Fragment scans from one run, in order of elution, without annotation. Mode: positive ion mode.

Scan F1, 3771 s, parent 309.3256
mz: 309.253,309.269,309.326,309.384
Intensity: 0.68,0.74,100.00,0.51

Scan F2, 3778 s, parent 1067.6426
mz: 731.269,787.331,843.393,899.456,955.518,1011.581,1067.640
Intensity: 1.16,14.98,75.39,95.61,100.00,19.69,1.09

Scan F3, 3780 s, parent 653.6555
mz: 312.185,341.329,561.478,594.624,595.695,597.637,617.709,618.644,635.682,636.494
Intensity: 4.41,4.27,3.22,8.62,41.32,6.37,5.39,5.94,100.00,17.14

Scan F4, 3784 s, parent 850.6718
mz: 125.000,184.073,666.618,667.622,791.612,850.673
Intensity: 1.80,56.84,0.69,1.38,0.76,100.00

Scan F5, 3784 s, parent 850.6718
mz: 184.023,651.708,667.823,709.757,790.734,791.831
Intensity: 55.49,3.41,4.43,100.00,21.65,42.42

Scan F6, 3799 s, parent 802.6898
mz: 184.018,185.026,186.029,603.636,617.800,661.736,759.662,760.717,783.775,784.797
Intensity: 100.00,11.86,1.86,2.73,1.15,5.39,6.51,1.19,3.99,12.01

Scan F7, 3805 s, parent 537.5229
mz: 141.084,155.112,169.094,225.146,239.179,263.269,281.197,297.248,519.523,520.191
Intensity: 13.94,19.47,16.14,37.13,15.03,24.19,100.00,37.38,15.52,15.38

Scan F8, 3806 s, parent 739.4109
mz: 340.062,347.417,365.383,592.703,614.662,619.733,640.751,641.758,721.583,722.522
Intensity: 31.45,21.06,100.00,24.50,22.91,41.87,26.59,20.74,32.67,50.15

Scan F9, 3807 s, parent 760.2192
mz: 149.045,184.073,221.084,281.051,283.048,299.062,339.290,340.293,368.324,417.035
Intensity: 16.08,100.00,13.96,26.42,11.83,17.63,15.25,14.53,11.86,15.72

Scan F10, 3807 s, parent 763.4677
mz: 95.085,97.101,109.101,124.999,149.045,184.073,185.077,186.078,283.047,322.014
Intensity: 5.46,2.88,3.63,3.13,3.46,100.00,10.26,3.43,2.84,7.21

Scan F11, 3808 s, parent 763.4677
mz: 183.986,282.990,284.087,322.028,389.393,407.424,506.248,507.137,508.161,746.363
Intensity: 35.38,10.57,9.11,20.74,41.19,100.00,14.10,9.78,12.90,33.28

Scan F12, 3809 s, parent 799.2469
mz: 184.015,185.001,657.769,658.671,738.688,739.675,740.707,755.725,780.849,781.842
Intensity: 80.86,4.90,13.89,5.84,11.04,100.00,21.07,7.22,11.58,14.50

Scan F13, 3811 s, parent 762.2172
mz: 149.045,184.073,185.077,221.085,281.051,283.048,301.059,343.016,361.025,417.036
Intensity: 11.05,100.00,11.19,6.09,8.65,9.00,7.18,8.36,6.00,6.23

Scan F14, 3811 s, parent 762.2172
mz: 184.048,281.081,282.107,283.070,431.242,505.224,506.215,507.184,620.707,621.755
Intensity: 49.61,31.76,28.00,44.68,30.88,47.92,32.23,50.49,100.00,24.77

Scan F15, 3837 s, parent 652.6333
mz: 266.284,284.294,294.314,302.307,312.327,330.337,340.359,368.388,616.637,634.649
Intensity: 12.02,23.34,6.66,3.67,10.35,2.51,2.49,9.58,6.49,100.00

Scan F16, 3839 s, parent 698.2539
mz: 147.066,149.045,207.032,221.084,225.043,239.095,281.051,295.103,299.061,369.121
Intensity: 13.99,45.26,17.33,100.00,59.03,30.03,37.38,33.30,27.76,13.32

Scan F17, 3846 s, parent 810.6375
mz: 392.378,419.436,472.455,474.459,627.652,630.762,669.737,750.730,751.689,792.713
Intensity: 28.64,13.09,10.41,69.53,10.89,16.66,100.00,13.85,99.66,18.36

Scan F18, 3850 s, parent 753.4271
mz: 265.303,277.336,340.048,361.430,377.907,379.408,734.585,736.357
Intensity: 1.17,1.32,20.85,31.62,1.01,100.00,3.44,36.55

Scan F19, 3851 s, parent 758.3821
mz: 184.016,339.296,364.272,367.366,392.321,395.388,420.375,446.465,503.275,740.639
Intensity: 17.09,16.54,65.12,24.11,88.13,23.60,100.00,6.52,8.31,38.97

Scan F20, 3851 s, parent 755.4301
mz: 340.129,341.020,342.052,361.344,379.399,380.437,381.451,736.842,737.872,738.574
Intensity: 12.72,9.34,15.20,32.76,100.00,42.90,71.88,7.09,27.56,47.12

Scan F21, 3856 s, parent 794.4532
mz: 120.966,146.982,164.008,184.073,185.076,307.300,589.557,611.537,735.530,751.559
Intensity: 3.53,12.71,4.84,100.00,2.86,3.00,3.88,2.85,12.21,6.44

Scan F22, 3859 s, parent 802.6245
mz: 125.000,184.073,185.077,186.078,661.614
Intensity: 2.96,100.00,10.44,2.07,15.52

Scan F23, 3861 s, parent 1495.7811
mz: 599.551,604.507,623.737,719.657,790.245,873.650,874.550,880.026,897.805,1435.424
Intensity: 51.60,44.72,58.54,47.53,25.80,88.44,49.29,39.36,100.00,29.56

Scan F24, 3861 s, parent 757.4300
mz: 363.446,364.340,379.410,380.427,381.387,383.311,697.622,698.615,713.486,740.208
Intensity: 23.13,19.79,14.61,29.83,64.31,15.08,44.68,24.05,15.38,100.00

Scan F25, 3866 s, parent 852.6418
mz: 95.085,109.101,119.086,125.000,133.101,184.073,203.180,330.279,425.399,711.629
Intensity: 4.50,2.68,3.32,3.00,2.98,100.00,4.62,3.09,30.13,27.54

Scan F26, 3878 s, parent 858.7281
mz: 183.995,474.441,659.631,673.621,717.728,798.698,799.656,815.674,816.694,840.862
Intensity: 22.96,28.05,7.53,17.30,16.99,8.62,10.92,100.00,13.71,30.10

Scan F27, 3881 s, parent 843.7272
mz: 184.013,184.925,186.054,658.810,689.884,719.640,783.898,784.827,825.209,825.861
Intensity: 100.00,5.36,1.32,1.46,1.06,1.21,2.68,2.94,2.31,14.61

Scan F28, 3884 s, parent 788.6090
mz: 184.009,184.924,524.543,603.619,647.719,690.655,728.502,729.672,769.894,770.768
Intensity: 100.00,2.38,1.09,11.56,5.52,1.33,1.25,1.86,2.71,4.16

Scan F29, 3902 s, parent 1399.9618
mz: 575.726,796.560,823.793,852.571,938.808,1083.337,1240.477,1324.890,1339.458,1382.229
Intensity: 41.92,34.81,49.19,67.24,30.96,28.88,31.10,29.79,31.18,100.00

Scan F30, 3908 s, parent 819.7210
mz: 184.000,185.002,185.999,634.645,678.753,721.647,759.655,760.662,801.793,802.780
Intensity: 100.00,24.83,11.38,11.83,5.00,1.17,2.02,2.24,17.68,1.87

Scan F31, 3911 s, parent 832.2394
mz: 149.045,184.073,221.084,281.051,285.010,299.062,341.017,355.070,359.028,415.037
Intensity: 30.32,27.12,48.44,47.80,23.08,32.98,26.49,100.00,19.14,22.96

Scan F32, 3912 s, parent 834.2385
mz: 149.045,221.084,225.043,266.999,281.051,285.010,299.062,341.017,355.070,357.066
Intensity: 100.00,96.19,43.43,40.43,93.90,57.76,57.37,37.04,59.86,43.43

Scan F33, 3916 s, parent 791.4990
mz: 184.009,322.030,417.466,435.470,605.685,606.633,645.755,667.729,773.975,774.614
Intensity: 15.12,19.46,47.46,100.00,6.64,47.90,7.36,9.80,18.25,12.57

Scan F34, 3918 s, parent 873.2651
mz: 183.997,309.270,599.602,687.697,688.772,812.939,813.675,814.662,854.863,855.790
Intensity: 51.87,15.74,91.34,26.52,23.81,16.06,100.00,52.90,27.86,52.64

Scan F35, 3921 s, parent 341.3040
mz: 83.115,95.071,97.015,109.030,111.080,123.038,137.087,249.213,267.201,285.210
Intensity: 12.21,34.76,33.19,23.85,16.09,18.52,12.55,15.80,47.45,100.00

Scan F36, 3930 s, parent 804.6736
mz: 183.995,184.973,186.057,547.494,575.538,605.601,663.753,680.775,709.420,786.767
Intensity: 100.00,21.03,4.85,2.26,2.65,14.75,6.39,5.83,3.05,2.46

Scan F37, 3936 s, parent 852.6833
mz: 184.000,566.603,653.753,669.745,672.801,690.782,711.781,792.676,793.747,835.012
Intensity: 100.00,2.14,3.89,4.46,4.45,2.37,73.73,26.86,77.88,3.33

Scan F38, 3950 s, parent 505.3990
mz: 111.086,123.044,151.145,193.198,281.289,379.436,421.493,469.493,487.542,497.160
Intensity: 6.49,6.39,14.51,7.29,4.82,4.58,7.55,4.93,100.00,5.74

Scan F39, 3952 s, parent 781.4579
mz: 249.219,293.348,340.034,389.454,407.422,408.035,656.809,657.852,763.152,764.402
Intensity: 1.15,1.66,16.43,42.07,100.00,2.64,1.67,1.16,3.50,24.93

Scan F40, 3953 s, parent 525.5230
mz: 453.543,507.603,508.560
Intensity: 16.16,100.00,2.07

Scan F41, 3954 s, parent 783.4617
mz: 389.453,391.481,407.404,408.427,409.417,599.587,723.514,724.668,765.233,766.416
Intensity: 14.37,12.26,35.91,24.79,28.22,16.06,100.00,55.62,14.45,21.41

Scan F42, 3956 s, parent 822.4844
mz: 183.991,462.431,639.741,681.757,698.716,762.738,763.682,779.700,804.856,805.840
Intensity: 52.44,3.71,4.50,7.12,4.32,5.85,100.00,5.54,6.92,4.50

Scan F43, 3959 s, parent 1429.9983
mz: 508.687,646.666,804.774,825.797,851.695,854.674,867.918,1044.101,1393.386,1411.454
Intensity: 58.77,64.52,78.34,61.64,56.77,53.11,50.19,86.73,61.22,100.00

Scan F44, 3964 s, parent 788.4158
mz: 125.000,184.073,185.077,788.418
Intensity: 1.32,100.00,1.98,11.25

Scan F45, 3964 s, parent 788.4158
mz: 183.987,392.245,393.295,396.456,448.438,449.455,603.623,647.704,769.819,770.866
Intensity: 56.47,4.53,6.58,2.45,3.53,3.94,5.63,100.00,3.71,3.84

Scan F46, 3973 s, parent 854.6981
mz: 183.972,184.854,655.755,712.750,713.740,794.773,795.763,810.658,811.732,836.995
Intensity: 100.00,2.85,2.68,4.02,22.07,11.10,13.09,11.58,26.95,3.52

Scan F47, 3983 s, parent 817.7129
mz: 184.001,185.015,186.042,671.826,676.761,693.847,799.199,799.825
Intensity: 100.00,4.39,1.01,1.11,2.79,2.45,1.07,13.55

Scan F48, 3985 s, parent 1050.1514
mz: 268.299,269.303,296.330,297.332,506.562,507.566,524.576,525.579,526.583
Intensity: 1.63,1.94,2.00,1.68,1.04,1.28,50.54,100.00,47.85

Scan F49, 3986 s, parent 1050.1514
mz: 524.726,525.670,526.641
Intensity: 57.91,100.00,43.26

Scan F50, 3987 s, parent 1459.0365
mz: 601.765,857.565,858.659,865.485,866.687,876.740,879.766,1136.212,1162.900,1440.665
Intensity: 91.60,47.68,89.70,100.00,73.44,77.10,55.96,50.98,73.97,98.29

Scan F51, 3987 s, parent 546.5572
mz: 100.112,237.206,292.263,293.269,294.276,321.300,322.308,377.364,531.534,546.557
Intensity: 1.16,1.04,0.51,25.95,2.61,23.84,3.03,0.55,4.06,100.00

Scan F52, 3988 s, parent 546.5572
mz: 293.351,294.249,295.278,321.257,322.288,447.512,488.384,528.464,529.402,530.446
Intensity: 36.57,88.89,11.28,47.19,100.00,7.01,6.67,26.65,73.02,5.48

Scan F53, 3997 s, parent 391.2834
mz: 71.103,113.050,148.941,166.928,260.976,279.107,294.356,355.241,373.285,374.275
Intensity: 11.84,29.32,100.00,22.13,13.66,85.60,2.23,1.80,10.80,2.47

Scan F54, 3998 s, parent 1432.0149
mz: 576.666,578.711,713.725,857.552,1177.018,1262.001,1347.011,1395.872,1413.234,1414.447
Intensity: 59.82,36.22,21.12,39.18,23.10,20.21,19.92,22.02,100.00,35.52

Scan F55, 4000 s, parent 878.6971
mz: 183.999,479.441,579.668,603.503,604.594,737.795,818.681,819.707,835.741,861.176
Intensity: 100.00,4.11,3.44,5.55,47.36,9.16,14.87,38.40,4.67,7.68

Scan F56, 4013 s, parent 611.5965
mz: 123.117,149.045,221.084,282.050,285.011,355.068,356.070,357.068,499.240,563.456
Intensity: 21.71,21.99,41.89,20.45,24.33,71.43,100.00,51.34,22.97,20.55

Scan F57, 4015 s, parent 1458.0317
mz: 839.586,852.670,853.647,857.750,875.628,878.645,879.892,1398.459,1426.190,1442.178
Intensity: 66.33,100.00,74.46,96.23,39.11,47.66,53.80,43.68,44.35,41.91

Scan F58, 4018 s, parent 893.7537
mz: 125.000,146.982,176.190,184.073,185.077,231.084,443.064,524.576,688.638,710.614
Intensity: 3.13,10.88,1.65,100.00,8.53,1.65,1.82,25.83,3.46,7.59

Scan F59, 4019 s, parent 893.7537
mz: 184.020,465.523,524.631,709.763,710.812,808.709,833.731,834.707,875.029,875.911
Intensity: 22.55,11.63,76.81,19.02,27.60,11.83,100.00,98.42,13.12,23.91

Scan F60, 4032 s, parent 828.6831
mz: 183.984,576.598,629.620,687.782,768.719,769.773,770.846,809.946,810.900,811.709
Intensity: 100.00,1.45,3.38,10.94,2.59,3.12,2.14,1.55,5.48,2.13

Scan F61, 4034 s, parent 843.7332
mz: 183.975,185.058,702.834,719.733,783.692,784.670,825.233,825.886,826.829
Intensity: 100.00,1.59,3.16,3.50,2.25,1.60,3.18,22.34,1.06

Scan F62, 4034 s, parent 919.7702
mz: 109.970,146.981,184.073,185.078,465.247,639.142,714.665,736.639,797.305,832.572
Intensity: 5.31,10.58,100.00,8.33,4.90,15.03,5.37,6.20,5.15,12.05

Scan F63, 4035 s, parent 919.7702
mz: 550.637,637.538,639.280,832.985,837.883,859.728,860.775,861.762,901.144,901.990
Intensity: 58.25,54.59,62.89,44.94,49.32,42.76,100.00,51.13,50.57,99.76

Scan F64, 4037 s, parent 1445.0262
mz: 849.552,852.692,867.522,869.504,871.721,872.735,1157.980,1280.984,1387.008,1426.698
Intensity: 61.91,37.66,76.38,90.08,41.29,49.61,99.42,36.50,46.01,100.00

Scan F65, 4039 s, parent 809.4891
mz: 305.331,321.249,339.972,416.775,417.498,435.424,749.703,750.729,791.358,792.428
Intensity: 1.18,1.15,15.54,1.75,41.09,100.00,1.75,1.93,3.08,16.70

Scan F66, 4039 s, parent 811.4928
mz: 146.982,164.008,184.073,605.548,627.530,628.534,751.520,752.514,767.589,768.597
Intensity: 48.78,13.64,100.00,11.65,42.55,18.96,25.39,12.02,18.57,10.11

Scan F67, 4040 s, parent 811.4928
mz: 417.456,418.476,419.504,435.485,436.512,437.484,751.626,752.637,793.655,794.515
Intensity: 41.55,41.75,31.98,73.63,100.00,62.50,68.90,34.18,32.01,23.46

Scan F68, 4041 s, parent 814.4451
mz: 125.000,184.073,339.289,367.320,392.292,395.352,423.383,451.414,476.385,814.445
Intensity: 2.73,100.00,30.22,3.87,3.95,7.92,22.68,5.55,5.21,12.41

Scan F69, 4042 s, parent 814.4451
mz: 183.986,339.307,364.225,392.312,420.367,423.421,448.408,474.435,476.462,796.753
Intensity: 20.33,13.45,13.39,59.76,23.19,23.29,12.02,9.12,100.00,30.32

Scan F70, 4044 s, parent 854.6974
mz: 183.982,655.698,671.693,691.793,713.666,794.732,795.719,811.818,836.873,837.726
Intensity: 100.00,3.54,3.28,5.47,4.48,3.97,17.58,3.38,6.35,3.57

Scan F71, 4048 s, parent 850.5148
mz: 97.101,111.117,124.999,146.982,184.073,185.078,274.968,645.616,667.598,791.592
Intensity: 4.25,3.49,2.96,33.50,100.00,3.15,2.52,19.84,14.97,42.04

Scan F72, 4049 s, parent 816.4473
mz: 106.888,107.103,184.073,189.027,234.030,288.803,524.477,663.188,683.158,816.439
Intensity: 6.45,6.26,100.00,6.20,8.30,6.82,6.73,6.09,6.38,20.10

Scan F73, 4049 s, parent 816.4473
mz: 183.963,185.030,392.319,477.441,675.715,691.694,757.604,797.782,798.815,799.710
Intensity: 100.00,5.02,3.39,5.88,28.46,2.25,6.13,5.75,14.20,6.38

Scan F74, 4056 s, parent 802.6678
mz: 183.987,524.779,538.560,603.546,661.682,742.690,743.954,783.933,784.824,785.710
Intensity: 100.00,1.87,1.20,2.19,9.92,1.15,1.10,3.56,5.46,2.14

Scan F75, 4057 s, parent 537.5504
mz: 281.277,282.337,296.355,300.352,482.690,483.670,504.094,519.506,520.680
Intensity: 5.90,19.74,17.94,2.57,19.70,19.49,2.44,6.46,100.00

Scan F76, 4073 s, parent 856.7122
mz: 183.975,185.053,537.566,592.576,715.767,769.622,796.865,797.776,837.947,838.855
Intensity: 100.00,2.03,3.33,3.46,4.47,2.48,2.33,3.41,3.02,7.53

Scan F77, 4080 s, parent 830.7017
mz: 184.024,185.019,552.763,689.778,753.525,770.933,771.645,812.023,812.878,813.970
Intensity: 100.00,5.96,5.73,83.20,1.67,1.95,4.20,1.96,13.39,1.62

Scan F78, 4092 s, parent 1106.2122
mz: 296.331,297.335,534.598,535.601,552.609,553.611,554.614,555.615
Intensity: 5.32,3.97,1.40,2.18,57.52,100.00,45.56,3.70

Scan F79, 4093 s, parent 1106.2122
mz: 535.774,552.904,553.665,554.551
Intensity: 1.01,84.18,100.00,24.17

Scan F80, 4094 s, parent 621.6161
mz: 141.051,169.082,183.097,197.148,225.122,239.268,309.339,347.417,365.443,603.681
Intensity: 33.64,33.58,33.33,32.53,43.76,45.89,53.57,66.63,100.00,75.16

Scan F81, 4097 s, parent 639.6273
mz: 173.114,201.120,579.569,580.688,581.715,583.524,603.700,604.661,621.775,622.754
Intensity: 24.25,61.27,16.97,13.71,14.03,15.61,10.14,13.69,100.00,38.79

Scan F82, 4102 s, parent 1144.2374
mz: 533.507,552.691,592.759,865.604,891.750,928.676,999.898,1100.593,1112.591,1126.104
Intensity: 13.46,31.02,100.00,9.89,9.13,9.50,26.05,9.45,8.70,45.66

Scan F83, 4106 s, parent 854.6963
mz: 184.001,504.420,535.576,579.615,769.739,794.740,795.728,796.789,836.967,837.862
Intensity: 100.00,7.06,6.58,9.89,7.31,13.16,79.59,7.51,11.16,17.63

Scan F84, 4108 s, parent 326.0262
mz: 223.978,224.979,266.005,266.989
Intensity: 2.24,18.35,44.51,100.00

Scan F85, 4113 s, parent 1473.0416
mz: 798.632,852.508,854.698,871.526,880.671,897.624,898.603,899.363,1427.456,1455.296
Intensity: 31.07,34.40,44.89,88.93,39.66,100.00,72.51,24.23,24.18,87.38

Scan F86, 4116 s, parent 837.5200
mz: 340.039,375.368,445.515,462.209,463.496,480.677,777.678,778.656,819.846,820.649
Intensity: 13.09,1.36,51.22,1.41,100.00,1.07,1.12,6.27,3.96,8.87

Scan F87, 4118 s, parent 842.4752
mz: 183.991,313.227,392.280,495.487,521.510,569.523,597.560,625.572,825.771,842.467
Intensity: 11.24,7.84,9.12,34.33,46.83,16.64,22.22,17.40,74.32,100.00

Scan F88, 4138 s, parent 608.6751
mz: 284.343,285.276,300.310,341.339,352.420,356.415,370.337,552.488,590.566,591.653
Intensity: 3.30,3.19,7.44,5.44,4.10,5.44,4.23,11.11,19.60,100.00

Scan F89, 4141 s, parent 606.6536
mz: 228.206,284.288,300.342,340.369,356.421,396.473,495.419,551.355,588.643,589.586
Intensity: 10.82,100.00,34.15,88.12,44.44,8.32,7.89,39.58,43.65,24.03

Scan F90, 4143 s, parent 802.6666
mz: 183.972,545.568,546.593,566.732,574.601,603.695,661.773,783.917,784.854,785.762
Intensity: 100.00,4.04,3.13,5.31,3.98,3.82,11.10,5.57,17.47,5.00

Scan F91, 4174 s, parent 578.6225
mz: 239.234,265.258,266.276,322.315,504.609,518.598,523.767,524.685,560.649,561.744
Intensity: 16.47,42.54,34.98,15.72,14.15,13.75,13.98,15.11,100.00,86.93

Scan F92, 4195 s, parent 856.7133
mz: 183.980,573.518,574.619,592.597,599.619,600.656,601.677,602.630,837.911,838.835
Intensity: 100.00,7.94,7.15,2.97,4.20,5.04,6.41,8.71,7.00,9.14

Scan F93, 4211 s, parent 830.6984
mz: 183.984,574.689,689.723,771.628,811.948,812.841,813.664
Intensity: 100.00,1.03,5.38,1.82,1.80,6.35,1.83

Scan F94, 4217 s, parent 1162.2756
mz: 563.810,580.767,581.770,582.747
Intensity: 1.23,53.37,100.00,49.49

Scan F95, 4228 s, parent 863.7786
mz: 533.566,551.713,552.677,564.690,589.746,590.694,606.766,607.574,846.011,846.927
Intensity: 53.24,100.00,38.80,32.93,52.81,29.64,32.35,29.31,65.89,74.83

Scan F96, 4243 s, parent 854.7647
mz: 184.073,185.077,551.494,572.471,576.508,577.514,578.522,598.486,599.491,600.500
Intensity: 100.00,11.91,13.43,14.33,22.11,21.91,10.70,29.74,27.39,10.57

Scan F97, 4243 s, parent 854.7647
mz: 509.532,510.530,572.514,573.549,574.535,597.545,598.550,599.539,600.560,838.793
Intensity: 30.24,59.25,41.44,21.80,17.31,43.58,100.00,36.49,30.73,37.08

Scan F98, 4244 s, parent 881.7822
mz: 597.546,598.534,599.540,600.542,601.616,623.564,624.565,625.561,626.578,864.496
Intensity: 49.19,100.00,60.10,61.97,22.38,38.64,91.02,47.56,26.48,23.60

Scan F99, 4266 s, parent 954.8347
mz: 604.680,605.683,606.683,607.682,652.690,653.710,654.690,655.695,936.889,937.925
Intensity: 12.85,18.97,31.47,14.28,22.30,23.90,43.14,19.89,100.00,96.78

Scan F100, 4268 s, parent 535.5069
mz: 225.202,237.192,279.249,281.139,295.261,307.368,481.589,503.130,517.521,519.073
Intensity: 9.65,10.47,12.69,40.11,12.88,10.10,16.99,29.41,55.24,100.00

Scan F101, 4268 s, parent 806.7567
mz: 125.000,142.122,184.073,185.077,186.078,267.268,268.272,408.981,535.476,714.503
Intensity: 2.92,1.55,100.00,18.15,3.20,13.64,9.27,1.52,2.58,1.57

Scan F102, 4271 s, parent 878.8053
mz: 551.623,577.684,578.682,579.649,603.713,604.686,605.665,606.678,860.869,861.923
Intensity: 2.48,36.25,100.00,97.17,10.55,41.82,45.31,2.74,3.33,26.37

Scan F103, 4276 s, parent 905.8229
mz: 579.664,601.693,603.590,604.654,605.644,606.653,621.592,649.694,888.036,888.909
Intensity: 2.37,4.52,13.27,51.61,100.00,71.44,6.43,5.68,5.24,31.20

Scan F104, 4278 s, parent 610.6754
mz: 591.905,592.901
Intensity: 100.00,5.32

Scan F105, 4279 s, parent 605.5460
mz: 247.262,248.262,265.280,266.283,267.272,321.335,322.339,340.359,530.621,531.613
Intensity: 24.13,14.21,100.00,67.19,21.54,23.24,20.35,15.94,20.94,12.18

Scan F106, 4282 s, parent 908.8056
mz: 311.233,563.595,609.581,625.597,626.586,627.551,635.663,649.589,651.593,891.802
Intensity: 3.79,100.00,11.04,29.10,11.79,2.87,3.04,4.45,20.08,39.58

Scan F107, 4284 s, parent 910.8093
mz: 563.637,564.644,565.644,611.635,625.631,626.649,627.637,652.649,653.663,893.930
Intensity: 28.02,100.00,82.42,13.44,22.04,43.01,40.48,18.45,34.38,84.82

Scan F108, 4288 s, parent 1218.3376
mz: 296.331,297.335,352.394,353.397,591.663,592.666,608.671,609.673,610.676,611.680
Intensity: 3.10,2.15,2.82,2.40,3.21,1.65,47.61,100.00,59.28,6.35

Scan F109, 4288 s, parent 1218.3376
mz: 591.847,609.064,609.847,610.720
Intensity: 1.40,87.60,100.00,39.53

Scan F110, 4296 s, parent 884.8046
mz: 537.617,538.607,564.706,611.624,612.623,625.660,626.638,628.719,868.086,868.904
Intensity: 27.95,41.33,3.07,8.07,21.78,3.68,7.48,3.08,6.85,100.00

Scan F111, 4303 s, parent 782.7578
mz: 113.055,146.981,184.073,383.108,386.919,414.264,577.524,599.500,649.510,685.748
Intensity: 5.51,39.06,100.00,7.06,5.52,5.56,16.02,22.81,5.59,5.70

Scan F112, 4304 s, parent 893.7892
mz: 313.307,563.580,592.588,593.601,594.698,611.600,651.587,653.639,875.881,876.878
Intensity: 14.10,100.00,11.47,15.39,12.74,48.44,26.37,17.44,9.66,7.59

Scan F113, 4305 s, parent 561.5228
mz: 123.016,135.088,137.076,149.066,163.072,177.128,289.319,295.354,307.324,543.657
Intensity: 13.45,19.15,13.44,19.20,13.18,13.01,51.17,14.79,100.00,80.52

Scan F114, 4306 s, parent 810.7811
mz: 510.543,536.596,537.590,538.614,539.589,551.588,564.609,565.632,792.997,793.870
Intensity: 15.01,50.39,100.00,26.29,26.32,26.88,29.27,46.17,21.33,56.79

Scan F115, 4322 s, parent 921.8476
mz: 577.617,589.677,591.781,592.730,593.668,621.750,622.875,639.781,903.978,904.869
Intensity: 36.57,33.72,41.70,100.00,83.54,46.86,36.03,51.65,55.26,31.85

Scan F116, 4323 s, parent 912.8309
mz: 184.073,302.297,605.540,606.549,607.555,608.563,626.514,627.526,628.528,629.538
Intensity: 36.92,33.03,56.35,66.84,100.00,39.46,36.59,39.05,63.39,99.91

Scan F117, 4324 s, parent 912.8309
mz: 563.590,565.625,566.627,567.614,613.610,626.590,627.613,639.645,655.634,895.815
Intensity: 36.01,16.09,43.85,39.55,12.54,9.09,12.52,8.86,14.04,100.00

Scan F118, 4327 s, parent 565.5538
mz: 141.068,155.015,169.095,239.227,253.308,281.293,291.324,309.336,547.583,548.526
Intensity: 21.49,27.56,23.92,36.94,22.11,91.91,27.38,100.00,66.86,33.71

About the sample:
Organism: Homo sapiens
MS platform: LTQ Orbitrap Velos
Sample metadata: time: 7 hours; material: Calu-3 2B4 cells; treatment: MERS-CoV expressing RFP infection; method: lipidomics, positive mode
Data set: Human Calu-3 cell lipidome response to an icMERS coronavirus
